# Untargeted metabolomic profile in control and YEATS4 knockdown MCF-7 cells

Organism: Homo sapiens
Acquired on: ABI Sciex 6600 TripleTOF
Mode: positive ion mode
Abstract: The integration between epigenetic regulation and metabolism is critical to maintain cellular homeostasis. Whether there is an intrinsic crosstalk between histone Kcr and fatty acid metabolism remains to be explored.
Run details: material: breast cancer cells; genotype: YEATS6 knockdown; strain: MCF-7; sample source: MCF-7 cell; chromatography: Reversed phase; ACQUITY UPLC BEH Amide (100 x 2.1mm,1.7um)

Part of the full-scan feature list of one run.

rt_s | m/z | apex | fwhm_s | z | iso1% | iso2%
339 | 555.984 | 1.7e3 | 3 | - | - | -
339 | 212.943 | 1.5e3 | 5 | - | - | -
339 | 353.990 | 1.4e3 | 5 | - | - | -
340 | 331.945 | 1.1e4 | 4 | - | - | -
340 | 347.977 | 1.1e4 | 3 | - | - | -
340 | 413.952 | 6.8e3 | 3 | - | - | -
340 | 225.976 | 5.9e3 | 4 | - | - | -
340 | 197.097 | 5.6e3 | 4 | - | - | -
340 | 322.995 | 5.4e3 | 2 | - | - | -
340 | 405.001 | 5.1e3 | 2 | - | - | -
340 | 257.020 | 4.9e3 | 2 | - | - | -
340 | 371.939 | 4.8e3 | 4 | - | - | -
340 | 437.913 | 4.1e3 | 4 | - | - | -
340 | 415.931 | 3.8e3 | 3 | - | - | -
340 | 160.001 | 3.7e3 | 3 | - | - | -
340 | 453.946 | 3.7e3 | 3 | - | - | -
340 | 428.961 | 3.5e3 | 2 | - | - | -
340 | 362.988 | 3.1e3 | 3 | - | - | -
340 | 103.042 | 2.7e3 | 8 | - | - | -
340 | 444.996 | 2.4e3 | 2 | - | - | -
340 | 449.029 | 2.3e3 | 4 | - | - | -
340 | 473.975 | 2.3e3 | 3 | - | - | -
340 | 367.024 | 2.2e3 | 3 | - | - | -
340 | 468.957 | 2.0e3 | 3 | - | - | -
340 | 278.003 | 1.5e3 | 3 | - | - | -
340 | 393.947 | 1.4e3 | 3 | - | - | -
340 | 656.341 | 1.1e4 | 4 | 1 | 30 | 8
340 | 650.762 | 9.0e3 | 3 | 2 | 52 | -
340 | 678.325 | 7.8e3 | 5 | 1 | 38 | 7
340 | 692.754 | 5.3e3 | 3 | 2 | 62 | -
340 | 76.041 | 5.0e3 | 5 | - | - | -
340 | 710.295 | 3.9e3 | 3 | 2 | 54 | -
340 | 117.069 | 3.3e3 | 4 | - | - | -
340 | 681.763 | 2.7e3 | 3 | - | - | -
340 | 139.102 | 2.5e3 | 5 | - | - | -
340 | 635.761 | 1.4e3 | 3 | - | - | -
341 | 175.125 | 9.9e3 | 9 | - | - | -
341 | 436.247 | 4.6e3 | 5 | 1 | 23 | -
341 | 406.148 | 3.1e3 | 3 | - | - | -
341 | 572.224 | 2.7e3 | 3 | 2 | 60 | -
